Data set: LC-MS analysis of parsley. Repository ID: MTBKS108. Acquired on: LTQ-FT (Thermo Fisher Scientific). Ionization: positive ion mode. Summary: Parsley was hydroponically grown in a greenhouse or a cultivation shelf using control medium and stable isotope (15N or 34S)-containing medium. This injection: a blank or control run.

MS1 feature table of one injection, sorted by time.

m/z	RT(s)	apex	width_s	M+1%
480.4244	3331	5.1e3	21	-
552.4867	3331	4.3e3	19	-
528.3641	3333	6.2e3	19	31
198.1852	3343	4.6e3	159	-
581.5575	3352	7.3e3	21	-
526.1730	3352	7.0e3	14	-
649.9769	3352	6.4e3	41	-
613.8643	3352	4.8e3	28	-
736.6340	3352	4.8e3	32	-
480.4188	3352	4.6e3	21	-
690.5975	3352	4.2e3	59	-
249.2059	3354	8.9e3	43	-
392.2874	3354	6.0e3	18	-
581.5504	3359	6.3e3	11	-
526.1661	3359	6.2e3	14	-
649.9652	3359	6.2e3	11	-
581.5678	3368	7.8e3	27	-
649.9851	3368	7.1e3	18	-
526.1834	3368	6.8e3	50	-
480.4274	3368	5.6e3	37	-
613.8772	3368	5.4e3	53	-
224.1855	3370	4.2e3	50	-
581.5792	3372	4.7e3	11	-
650.0115	3377	5.5e3	11	-
480.4211	3379	4.7e3	18	-
287.2215	3379	4.2e3	82	-
581.5464	3382	5.4e3	18	-
526.1644	3384	5.1e3	41	-
526.1843	3388	6.0e3	23	-
581.5782	3388	4.6e3	11	-
613.8794	3388	4.5e3	41	-
581.5408	3400	5.6e3	9	-
526.1579	3400	4.5e3	9	-
649.9694	3406	5.8e3	25	-
249.2059	3411	9.5e3	18	-
526.1556	3413	5.4e3	11	-
649.9537	3413	5.2e3	27	-
613.8580	3415	4.6e3	43	-
581.5883	3420	5.9e3	16	-
480.4468	3420	4.5e3	7	-
